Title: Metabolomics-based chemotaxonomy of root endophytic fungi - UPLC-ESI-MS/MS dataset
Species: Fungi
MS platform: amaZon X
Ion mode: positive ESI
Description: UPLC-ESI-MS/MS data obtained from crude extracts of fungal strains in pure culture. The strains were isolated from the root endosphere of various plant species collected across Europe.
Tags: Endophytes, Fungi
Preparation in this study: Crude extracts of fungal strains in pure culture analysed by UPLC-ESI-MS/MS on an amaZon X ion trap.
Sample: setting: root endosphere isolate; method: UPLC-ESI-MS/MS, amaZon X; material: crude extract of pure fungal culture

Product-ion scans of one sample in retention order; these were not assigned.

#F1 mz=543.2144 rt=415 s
324.9998/0.066
349.9679/0.050
497.0635/0.102
498.0247/0.051
499.0540/0.061
501.0143/0.625
502.0225/0.163
503.0059/0.043
507.0070/0.119
508.0312/0.037
525.0172/1.000
526.0029/0.315
527.0015/0.065

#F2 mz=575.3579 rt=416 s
457.1194/0.161
458.1262/0.064
467.0683/0.066
469.0952/0.141
485.0660/1.000
486.0471/0.311
487.0486/0.073
503.1061/0.115
513.0118/0.524
514.0374/0.212
531.0082/0.099
556.9767/0.164
558.0144/0.058
559.0438/0.060

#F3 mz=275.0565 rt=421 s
170.9592/0.072
183.0845/0.089
205.0092/0.103
214.9376/0.074
216.9827/0.372
218.0739/0.100
222.0291/0.161
228.9798/0.105
242.8967/0.120
244.9762/0.359
246.0840/0.070
256.9696/1.000
257.9441/0.116
259.9581/0.076

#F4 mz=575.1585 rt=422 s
457.0899/0.083
458.0879/0.046
469.1112/0.096
485.0728/0.560
486.0515/0.152
503.0482/0.071
513.0281/0.578
514.0488/0.197
530.9976/0.063
539.0419/0.076
556.0192/0.104
557.0220/1.000
558.0223/0.346
559.0271/0.116

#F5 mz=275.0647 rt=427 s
194.0530/0.059
204.9809/0.129
217.0406/0.084
219.0461/0.055
221.0738/0.091
229.0424/0.173
244.9301/0.211
246.1137/0.107
247.0947/0.116
254.9740/0.105
256.0542/0.058
256.9778/1.000
257.9534/0.054
258.1337/0.069

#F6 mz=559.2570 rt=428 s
307.0236/0.289
308.0140/0.149
323.0624/0.144
469.0866/0.128
497.0712/0.245
513.0261/0.386
514.0258/0.176
515.0719/0.332
516.0712/0.092
525.0089/0.126
531.0185/0.198
541.0461/1.000
542.0577/0.363
543.0182/0.447

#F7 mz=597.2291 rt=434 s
535.0288/0.286
536.0568/0.120
537.0673/0.040
578.9839/1.000
579.9868/0.377
580.9965/0.078

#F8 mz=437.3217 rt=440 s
165.0530/0.041
273.0148/0.079
298.9918/0.044
327.0777/0.077
374.9885/0.042
377.0532/0.330
378.0483/0.091
395.0552/0.538
396.1089/0.129
397.0694/0.036
418.0886/0.043
419.0893/1.000
420.0806/0.286
421.0521/0.078

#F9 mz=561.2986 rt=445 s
203.0655/0.122
340.9982/0.428
341.9762/0.094
497.0514/0.439
498.0616/0.199
499.0355/0.147
501.0327/0.267
515.0483/1.000
515.9988/0.312
516.9875/0.136
525.0200/0.930
526.0420/0.362
542.9814/0.991
544.0006/0.350

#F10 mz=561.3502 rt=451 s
203.0568/0.115
313.0003/0.136
340.9964/0.414
341.9741/0.109
497.0217/0.420
498.0173/0.122
499.0729/0.129
501.0159/0.306
515.0194/1.000
516.0592/0.310
524.9977/0.971
525.9747/0.372
542.9921/0.804
544.0188/0.281

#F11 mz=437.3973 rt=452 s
165.0374/0.119
273.0070/0.115
298.9945/0.052
327.0552/0.067
359.0448/0.066
377.0626/0.345
378.0528/0.083
395.0380/0.627
396.0741/0.144
403.1270/0.060
418.1101/0.050
419.0757/1.000
420.0536/0.352
421.1878/0.111

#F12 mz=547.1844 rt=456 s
271.0024/0.124
272.9913/0.154
275.0057/0.510
461.0602/0.302
467.0228/0.238
468.9970/0.184
482.9894/0.475
485.0421/0.282
501.0355/0.160
503.0541/0.153
510.9903/0.310
528.9988/1.000
530.0074/0.398
530.9907/0.177

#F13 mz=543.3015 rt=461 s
175.0171/0.153
202.9826/0.292
244.9902/1.000
246.0041/0.146
296.9905/0.218
297.9813/0.058
298.9954/0.862
299.9786/0.130
468.9817/0.083
497.0032/0.111
515.0217/0.303
516.0172/0.095
524.9974/0.458
526.0023/0.108

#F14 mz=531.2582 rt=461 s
216.9899/0.128
244.9634/0.044
259.0302/1.000
259.9946/0.124
272.9768/0.390
273.9802/0.052
315.0324/0.075
445.0419/0.159
446.1276/0.044
485.0529/0.103
487.0061/0.107
495.0945/0.040
513.0187/0.218
513.9890/0.060

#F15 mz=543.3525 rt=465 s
175.0081/0.171
202.9660/0.281
244.9991/1.000
245.9986/0.138
296.9819/0.256
298.9944/0.883
300.0088/0.138
324.9581/0.050
469.0426/0.063
496.9885/0.054
515.0442/0.384
516.0337/0.091
525.0465/0.393
525.9524/0.079

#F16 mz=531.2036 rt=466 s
217.0194/0.134
245.0186/0.059
258.9994/1.000
260.0136/0.164
272.9840/0.406
273.9534/0.060
445.0257/0.137
467.0518/0.073
485.0089/0.091
487.0670/0.178
501.0279/0.073
510.9752/0.068
513.0204/0.380
513.9931/0.109

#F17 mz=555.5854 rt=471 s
307.0294/0.052
437.0315/0.167
438.0452/0.055
441.0771/0.063
451.0362/0.139
469.0193/0.171
483.0547/0.144
484.0605/0.055
511.0406/0.183
512.0026/0.068
512.9802/0.067
527.0250/1.000
528.0143/0.385
529.0366/0.075

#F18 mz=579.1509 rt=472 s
219.0307/0.121
259.0487/0.173
314.9862/0.127
324.9716/0.192
497.0185/0.419
499.0190/0.478
515.0061/0.346
516.0554/0.133
525.0372/0.354
543.0093/1.000
544.0077/0.449
560.0197/0.125
560.9951/0.874
562.0364/0.231

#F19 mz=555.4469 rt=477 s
307.0210/0.460
437.0387/0.152
441.0542/0.096
451.0588/0.169
469.0479/0.222
483.0620/0.136
511.0082/0.122
513.0421/0.159
527.0198/1.000
528.0151/0.323
529.0040/0.118
536.9622/0.099
539.0560/0.136
539.9807/0.151

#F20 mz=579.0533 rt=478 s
497.0374/0.148
499.0329/0.465
500.0242/0.159
515.0204/0.269
515.9736/0.149
525.0309/0.155
541.0765/0.105
543.0176/0.778
544.0312/0.289
559.0211/0.395
560.0375/0.413
561.0171/1.000
562.0621/0.238
563.0632/0.137

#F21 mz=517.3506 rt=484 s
499.0481/1.000
500.0627/0.335
501.0627/0.119

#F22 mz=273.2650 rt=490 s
170.9593/0.300
188.9593/0.224
190.0843/0.254
197.0242/0.997
203.0531/0.225
214.0133/0.665
226.9933/0.194
229.1141/0.882
230.0530/0.376
239.9592/0.201
240.9696/0.544
254.9699/1.000
255.9908/0.367
258.0219/0.462

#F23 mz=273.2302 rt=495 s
168.9901/0.143
184.0218/0.182
186.0221/0.217
196.9953/0.425
199.0840/0.255
216.9911/0.119
227.0156/0.559
228.9284/0.441
229.8318/0.077
241.0213/1.000
254.9411/0.350
257.8964/0.797
258.8954/0.107
259.0865/0.252

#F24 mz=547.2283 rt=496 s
259.0130/0.319
273.0299/0.260
275.0084/0.218
461.0412/0.243
467.0535/0.262
473.0704/0.202
483.0357/0.694
484.0031/0.201
501.0020/0.536
502.0348/0.153
510.9837/1.000
512.0041/0.355
529.0188/0.573
530.0021/0.185

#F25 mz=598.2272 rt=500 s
307.1430/0.186
383.1709/0.169
553.0669/0.554
554.1040/0.229
554.9659/1.000
555.9972/0.776
557.0321/0.200
560.9888/0.186
568.9468/0.321
570.0210/0.289
579.1857/0.946
579.9603/0.298
580.9742/0.513
582.0858/0.184

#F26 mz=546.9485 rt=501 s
273.0034/0.331
275.0109/0.195
461.0866/0.275
467.0424/0.297
473.0757/0.211
482.9791/0.600
484.0164/0.188
501.0095/0.565
502.0311/0.275
511.0060/1.000
512.0045/0.341
527.0389/0.655
529.0041/0.817
530.0375/0.258

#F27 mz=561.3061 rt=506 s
272.9897/0.134
471.0694/0.129
481.0778/0.411
497.0400/0.521
498.0465/0.155
499.0393/0.583
500.0806/0.141
515.0158/0.236
516.0205/0.100
525.0278/0.352
526.0137/0.137
542.9946/1.000
543.9993/0.354
544.9932/0.536

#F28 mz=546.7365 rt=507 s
271.0249/0.213
287.0092/0.656
288.0091/0.078
483.0258/0.144
498.9999/0.232
500.0293/0.087
501.0460/0.175
503.0635/0.070
511.0115/0.126
517.0751/0.106
527.0408/1.000
528.0188/0.303
529.0145/0.288
530.0798/0.122

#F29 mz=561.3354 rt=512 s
273.0106/0.092
475.1081/0.066
481.0551/0.338
482.0513/0.085
487.0730/0.076
497.0538/0.383
498.0658/0.122
499.0478/0.357
500.0708/0.140
515.0018/0.236
524.9888/0.264
543.0142/1.000
544.0164/0.295
545.0381/0.096

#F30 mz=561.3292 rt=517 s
273.0108/0.126
481.0394/0.353
482.0633/0.111
487.1044/0.095
497.0411/0.460
498.0658/0.132
499.0564/0.577
500.0453/0.119
514.9857/0.191
525.0458/0.332
525.9912/0.108
543.0188/1.000
544.0254/0.354
545.0375/0.102

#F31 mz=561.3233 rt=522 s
272.9646/0.078
471.0784/0.111
481.0640/0.281
497.0334/0.455
498.0539/0.104
499.0519/0.392
500.0217/0.125
515.0425/0.187
516.0620/0.098
525.0037/0.285
526.0282/0.119
543.0162/1.000
543.9956/0.254
545.0099/0.098

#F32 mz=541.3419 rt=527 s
443.0878/0.033
485.0554/0.232
486.0580/0.068
497.9938/0.096
498.9828/1.000
499.9940/0.393
501.0350/0.078
513.0138/0.937
513.9789/0.340
514.9674/0.064
525.9561/0.149
526.9473/0.075

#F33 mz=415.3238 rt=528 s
117.0192/0.045
119.0887/1.000
120.0641/0.091
126.9802/0.051
133.0308/0.144
134.1654/0.032
217.1358/0.034
259.0056/0.087
277.0548/0.113
279.0420/0.122
295.0113/0.321
296.1522/0.037
397.0465/0.097

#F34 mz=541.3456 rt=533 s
471.0399/0.042
485.0560/0.229
486.0051/0.079
497.9924/0.048
499.0196/1.000
499.9788/0.293
508.9767/0.078
513.0149/0.817
513.9905/0.225
514.9949/0.049
522.9685/0.092
524.0656/0.045
525.0410/0.165
525.9769/0.162

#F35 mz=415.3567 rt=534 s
117.0962/0.031
119.0727/1.000
120.0485/0.077
127.0117/0.090
133.0562/0.128
247.0524/0.059
259.0564/0.045
277.0119/0.124
279.0852/0.042
295.0699/0.183
397.1101/0.127
397.2614/0.042

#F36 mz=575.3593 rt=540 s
243.0851/0.056
283.0273/0.060
485.0604/0.055
513.0844/0.085
515.0602/0.094
529.0541/0.075
531.0886/0.086
539.0381/0.055
540.9962/0.106
541.9480/0.142
556.0785/0.148
557.0371/1.000
558.0620/0.317
559.0203/0.655

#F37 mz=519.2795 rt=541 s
190.0491/0.121
191.0338/0.208
233.0396/0.423
431.1138/0.191
459.0431/0.130
473.0667/0.073
477.0296/1.000
478.0265/0.228
479.0352/0.091
498.0358/0.068
500.0743/0.151
501.0917/0.396
502.0801/0.162
503.0321/0.457

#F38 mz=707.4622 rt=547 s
506.1124/0.064
524.1016/0.147
525.1007/0.074
671.1638/0.152
672.1307/0.078
673.1055/0.037
689.1556/1.000
690.1072/0.470
691.0379/0.117

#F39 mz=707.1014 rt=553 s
661.0768/0.046
687.0921/1.000
688.0322/0.462
689.0595/0.321
690.0320/0.076

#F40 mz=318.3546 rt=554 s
264.2260/0.031
265.3148/0.061
270.2828/0.050
282.2756/0.645
283.3022/0.092
300.2600/1.000
301.2473/0.143

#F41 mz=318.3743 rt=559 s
264.3179/0.069
265.2575/0.100
270.2317/0.049
282.2563/0.622
283.2502/0.125
300.2783/1.000
301.2747/0.212

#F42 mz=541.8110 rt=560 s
285.0106/0.131
299.0218/0.119
485.0440/0.313
486.0222/0.141
498.9859/1.000
499.9937/0.293
507.9462/0.132
513.0175/0.833
514.0222/0.215
514.9891/0.187
522.9775/0.664
524.0007/0.355
525.0047/0.610
525.9907/0.116

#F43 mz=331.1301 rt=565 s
187.1191/0.081
189.1449/0.188
191.1775/0.082
201.0982/0.041
221.0542/0.072
239.1015/0.042
253.1161/0.045
267.1901/0.063
277.1629/0.044
295.1510/0.521
296.1111/0.117
311.1546/0.097
313.1421/1.000
314.1912/0.249

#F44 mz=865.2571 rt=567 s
527.0172/0.198
797.0309/0.096
815.0336/0.554
816.0754/0.143
819.0709/1.000
819.9999/0.409
820.9998/0.115
827.0466/0.112
829.0588/0.219
830.1242/0.144
845.0815/0.549
846.0818/0.313
847.0519/0.500
848.0724/0.166

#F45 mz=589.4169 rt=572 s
543.0878/0.036
557.0208/0.141
558.0287/0.039
561.0648/0.040
571.0364/1.000
572.0132/0.391
573.0361/0.112

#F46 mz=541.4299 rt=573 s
484.9849/0.090
497.0466/0.163
498.0369/0.059
498.9787/0.389
499.9984/0.094
500.9830/0.039
513.0051/0.456
514.0319/0.091
522.9966/1.000
523.9989/0.336
525.0039/0.080
525.9357/0.049

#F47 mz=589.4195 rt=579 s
557.0352/0.171
558.0070/0.049
561.1085/0.036
571.0695/1.000
572.0638/0.344
573.0101/0.101

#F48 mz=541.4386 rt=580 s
271.0150/0.128
273.0270/0.149
484.9844/0.172
497.0197/0.111
498.0108/0.142
499.0078/1.000
500.0017/0.305
513.0059/0.800
513.9897/0.258
514.9757/0.109
523.0129/0.839
524.0015/0.385
525.0457/0.275
525.9320/0.151

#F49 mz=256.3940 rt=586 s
100.0786/0.364
128.9593/0.337
171.1157/0.098
176.9906/0.262
185.0528/0.185
191.0003/0.083
194.9603/0.116
199.0246/0.158
210.9559/0.463
213.9901/0.192
219.1625/0.167
236.8976/0.150
237.2052/1.000
239.1780/0.478

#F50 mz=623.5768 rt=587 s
369.1018/0.507
370.1942/0.064
405.1790/0.070
423.1717/1.000
424.1762/0.266
441.1555/0.254
477.2378/0.495
478.2444/0.108
495.2191/0.646
496.2144/0.179
551.1686/0.917
552.2166/0.174
569.1805/0.819
570.2002/0.200

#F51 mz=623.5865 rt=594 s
349.0790/0.236
369.0350/0.410
423.1346/0.380
477.1773/0.365
495.2195/0.372
551.1759/0.577
552.2065/0.333
569.2221/0.423
570.1814/0.161
589.0880/0.398
604.1162/0.475
605.1383/1.000
606.1251/0.367
607.0247/0.466

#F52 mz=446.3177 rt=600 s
401.0335/0.033
427.0563/0.586
428.0777/0.690
429.0502/1.000
430.0760/0.204

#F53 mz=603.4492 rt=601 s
217.0936/1.000
251.1578/0.888
261.1671/0.441
277.1603/0.672
293.1198/0.369
327.1538/0.553
335.1068/0.323
353.0906/0.859
354.1586/0.378
371.1768/0.635
397.1679/0.438
473.1579/0.367
491.1662/0.578
585.1454/0.486

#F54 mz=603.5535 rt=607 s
217.1006/0.184
251.1642/0.192
295.1433/0.236
353.1518/0.352
371.2252/0.418
397.1539/1.000
398.1786/0.201
491.1623/0.199
571.0068/0.229
584.0853/0.196
584.3966/0.203
585.1931/0.747
586.1643/0.230
587.0531/0.302

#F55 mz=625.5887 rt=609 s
299.1295/0.100
349.0874/0.733
350.0909/0.151
393.1025/0.218
419.1436/1.000
420.1617/0.133
421.1311/0.103
469.1330/0.354
470.2026/0.103
471.1248/0.087
589.0674/0.078
606.2484/0.145
607.2249/0.182
607.9368/0.109

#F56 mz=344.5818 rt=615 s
102.0994/0.500
103.0864/0.040
118.1302/0.048
120.1093/1.000
121.0891/0.067
189.1902/0.039
191.0534/0.034
277.2451/0.038
295.1805/0.040
298.2278/0.071
300.2886/0.788
301.2635/0.184
313.1907/0.040
327.1691/0.145

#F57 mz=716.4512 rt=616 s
686.1050/0.037
687.1085/0.036
696.1494/0.031
697.1799/0.045
698.0876/1.000
699.0515/0.476
700.0405/0.276
714.3572/0.117

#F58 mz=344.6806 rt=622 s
107.0746/0.248
120.0837/0.794
159.0530/0.206
187.1022/0.189
189.1843/0.235
203.1353/0.325
295.1475/0.648
298.2405/0.215
299.1195/0.253
300.2556/1.000
313.1937/0.310
325.0735/0.290
327.2197/0.908
328.2383/0.710

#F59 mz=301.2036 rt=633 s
175.0845/0.107
189.0018/0.186
230.2117/0.120
245.0389/1.000
247.1164/0.136
253.0219/0.163
255.0174/0.184
267.9645/0.137
271.0867/0.123
281.2369/0.373
282.2215/0.218
283.1867/0.253
288.9288/0.105
293.8348/0.139

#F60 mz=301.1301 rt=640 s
126.8416/0.273
154.9664/0.257
187.0692/0.327
191.0564/0.326
214.0219/0.358
217.1109/0.236
218.7516/0.377
245.0961/0.364
263.1065/0.263
271.0267/0.241
281.1336/1.000
282.3290/0.588
283.0701/0.600
283.9271/0.286

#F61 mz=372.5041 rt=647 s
116.1141/0.562
117.1020/0.075
282.2524/0.240
300.2688/1.000
301.2256/0.282
310.9704/0.054
314.9286/0.067
318.3043/0.041
336.2833/0.090
354.3766/0.416
355.2894/0.090

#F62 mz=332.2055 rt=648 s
108.8969/0.075
177.1379/0.067
189.1100/0.068
191.1320/0.130
219.0398/0.054
220.9965/0.079
239.1115/0.047
240.2169/1.000
241.2460/0.142
295.1717/0.508
296.2611/0.092
312.2661/0.129
313.1730/0.824
314.0992/0.244

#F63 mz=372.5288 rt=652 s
116.1114/0.278
117.1019/0.054
268.2565/0.035
282.2470/0.161
283.2578/1.000
284.2276/0.151
300.2634/0.392
301.2160/0.054
310.2733/0.212
311.2887/0.083
314.2949/0.034
353.2160/0.118
354.3395/0.201
355.1655/0.074

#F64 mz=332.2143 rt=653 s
189.1309/0.079
191.1592/0.082
277.1457/0.035
295.1697/0.263
296.1404/0.081
313.1854/1.000
314.1723/0.200

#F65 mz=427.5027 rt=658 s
123.1379/0.108
261.1241/0.162
267.1710/0.119
269.1777/0.151
271.1625/0.145
283.1462/0.188
284.1407/0.114
285.1773/0.217
287.1552/0.236
309.2554/0.155
325.1633/0.126
339.1893/0.327
409.2589/1.000
410.2997/0.297

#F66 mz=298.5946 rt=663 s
121.1120/0.171
180.0533/0.578
214.8923/0.100
215.1801/0.309
219.0523/0.117
235.8033/0.314
243.0196/0.111
251.1468/0.948
262.0220/0.338
278.0511/0.093
279.0625/1.000
280.1784/0.590
281.1780/0.106
295.9626/0.259

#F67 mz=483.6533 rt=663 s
139.0071/0.184
217.1267/1.000
218.1381/0.110
233.0782/0.149
251.0836/0.400
277.1574/0.203
291.1406/0.092
306.9820/0.097
335.0584/0.172
353.1680/0.619
354.1461/0.101
359.2150/0.121
371.1608/0.491
372.2031/0.149

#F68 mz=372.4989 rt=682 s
120.0947/1.000
196.0504/0.345
217.0736/0.219
311.0218/0.197
322.1475/0.293
324.3427/0.240
325.2986/0.208
326.1104/0.220
326.3480/0.430
327.1597/0.366
328.1687/0.611
328.4047/0.573
353.1610/0.532
354.1440/0.520

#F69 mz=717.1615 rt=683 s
429.0600/0.034
443.0246/0.040
575.5078/0.207
576.4277/0.033
577.4715/0.048
681.0721/0.077
682.0162/0.035
697.1262/0.045
698.0989/0.105
699.0264/1.000
700.0355/0.396
701.0338/0.067

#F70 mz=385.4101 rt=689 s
217.1421/0.560
275.0530/0.278
310.0289/0.178
313.2717/0.207
324.2453/0.406
327.0566/0.183
339.1780/0.208
341.2532/0.164
349.2027/0.219
351.2005/0.254
357.8496/0.184
366.3170/0.180
367.2303/1.000
368.2405/0.303

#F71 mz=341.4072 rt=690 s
121.1024/0.172
177.0714/0.219
186.2101/0.491
198.0222/0.213
207.0218/0.346
211.1760/0.520
245.2280/0.229
256.2833/0.333
280.1082/0.309
282.2948/0.251
309.3019/0.206
322.2119/0.260
323.1484/1.000
324.2415/0.220

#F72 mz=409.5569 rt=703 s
195.1183/0.093
213.0598/0.267
227.1149/0.109
251.1767/0.115
263.1372/0.095
265.1307/0.173
267.1115/1.000
268.1213/0.208
291.1324/0.091
295.1451/0.203
303.1879/0.105
309.1826/0.471
321.1688/0.356
391.2289/0.253

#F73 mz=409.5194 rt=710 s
199.0941/0.282
213.0429/0.368
267.1267/1.000
268.1422/0.570
269.1384/0.213
295.1819/0.301
309.1527/0.317
321.1357/0.285
334.0784/0.647
335.1043/0.546
378.1494/0.317
390.3175/0.268
391.2151/0.670
392.2012/0.287

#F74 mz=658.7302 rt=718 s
221.0902/0.067
271.1803/0.045
309.0234/0.045
315.1295/0.055
316.1744/0.031
415.2062/0.040
459.2934/0.211
597.4904/0.047
640.3774/0.033
641.3475/1.000
642.3785/0.245

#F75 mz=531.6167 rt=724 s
349.1639/0.712
402.9280/0.387
414.8660/0.885
467.7720/0.378
470.9281/0.369
484.3657/0.918
487.3792/1.000
497.3966/0.365
499.2408/0.610
512.2675/0.789
513.1475/0.673
513.4349/0.565
515.0530/0.441
515.4330/0.420

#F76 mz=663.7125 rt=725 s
481.1723/0.120
495.1742/0.265
496.1648/0.140
551.2839/1.000
552.3239/0.274
607.3336/0.978
608.3154/0.201
617.1996/0.092
620.3660/0.091
626.0754/0.107
644.0269/0.129
645.1946/0.109
646.2586/0.319
647.3705/0.096

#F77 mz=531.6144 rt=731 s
376.1159/0.385
431.1697/0.458
432.2067/0.542
433.1621/0.341
467.9327/0.319
495.3364/0.425
496.2191/0.600
510.2867/0.318
510.8345/0.343
512.4237/0.864
513.3167/0.919
513.8820/0.333
514.7200/0.400
515.1404/1.000

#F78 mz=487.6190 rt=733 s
305.0883/0.338
401.2456/0.260
440.5002/0.331
442.2710/0.574
443.1767/0.272
443.3684/0.267
450.7723/0.343
458.3019/0.333
463.1715/0.341
465.5055/0.348
468.2432/0.869
469.3023/1.000
470.2567/0.398
471.2327/0.647

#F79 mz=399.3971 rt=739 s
251.9935/0.108
253.1332/0.107
270.1672/0.102
294.2067/0.147
295.2097/0.165
309.0515/0.104
312.1315/0.174
313.1630/0.339
337.1953/0.149
379.3116/1.000
380.2250/0.109
381.3157/0.221
382.3918/0.106
394.0266/0.118

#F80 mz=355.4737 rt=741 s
125.0213/0.110
308.1276/0.382
311.0499/0.129
313.0814/1.000
313.8916/0.142
319.1919/0.148
326.2455/0.123
332.1747/0.155
332.8264/0.110
333.9809/0.108
336.0551/0.101
336.4045/0.159
337.3782/0.134
338.2274/0.136

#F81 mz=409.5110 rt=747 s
199.0668/0.068
211.1392/0.601
212.1309/0.091
213.0630/0.045
225.1369/0.065
245.0753/0.077
251.0891/0.100
265.0822/0.065
267.1159/0.091
269.1526/1.000
270.1412/0.180
285.1091/0.062
321.1982/0.054
391.2406/0.182

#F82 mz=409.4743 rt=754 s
199.1178/0.108
211.1060/0.679
212.1411/0.084
213.1024/0.116
251.1633/0.103
267.1483/0.114
269.1356/1.000
270.1379/0.275
285.1171/0.091
295.1318/0.105
296.0902/0.067
363.2324/0.067
391.2676/0.350
392.2071/0.095

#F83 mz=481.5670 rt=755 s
355.1890/1.000
356.1575/0.219
453.3343/0.152
461.2122/0.046

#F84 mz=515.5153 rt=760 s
350.2111/1.000
350.7075/0.313
351.2022/0.120
395.2744/0.211
396.2701/0.068
435.2720/0.097
439.2299/0.034
441.3353/0.046

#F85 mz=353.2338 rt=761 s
114.0219/0.124
200.9596/0.188
224.0530/0.155
225.0614/0.186
235.1157/0.187
299.3655/0.138
312.2090/0.126
312.9587/0.135
317.0541/0.153
331.9906/0.251
334.1527/1.000
334.2685/0.139
335.1055/0.748
336.1966/0.229

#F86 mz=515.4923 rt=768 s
349.2062/0.327
350.2458/0.709
415.2470/0.762
435.3947/0.705
439.0762/0.435
451.0361/0.542
457.3831/1.000
459.0880/0.409
469.2170/0.452
479.1091/0.578
492.9026/0.352
496.4218/0.855
497.0591/0.567
499.2642/0.562

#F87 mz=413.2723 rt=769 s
201.1527/0.097
215.1226/0.114
217.0853/0.094
255.1272/0.120
267.1709/0.095
271.1916/0.166
285.1261/0.108
287.1205/0.101
375.2794/0.097
384.3885/0.099
393.2300/1.000
394.2358/0.597
395.2465/0.130
396.3575/0.186

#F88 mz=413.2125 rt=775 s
271.1566/0.111
283.2241/0.096
285.1054/0.133
287.1584/0.115
309.1712/0.107
313.1405/0.115
365.2873/0.134
375.3146/0.164
383.2269/0.229
384.2922/0.137
393.2418/1.000
394.2433/0.328
395.3262/0.250
396.3662/0.200

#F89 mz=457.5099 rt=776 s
283.2165/0.388
351.1936/0.360
373.2408/0.231
376.2006/0.707
393.2917/0.362
397.2720/0.230
411.2571/0.292
413.3309/0.247
427.1715/0.242
437.7813/0.225
438.4145/0.567
439.2992/1.000
440.3533/0.430
441.2581/0.365

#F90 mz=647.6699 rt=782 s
234.9892/0.138
273.0759/0.056
291.0800/0.102
329.1532/0.180
347.1488/0.146
385.1759/0.295
386.1888/0.068
409.2510/0.067
441.2710/1.000
442.2429/0.217
591.3191/0.417
592.3918/0.163
628.3018/0.057
638.4908/0.060

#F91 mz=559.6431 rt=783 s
375.1158/0.490
393.3815/0.340
409.1646/0.503
460.3685/0.360
513.1282/0.272
514.0631/0.295
524.9564/0.701
528.3444/0.305
539.1530/0.269
539.4870/0.646
541.1243/1.000
542.2540/0.292
542.9860/0.429
543.1542/0.358
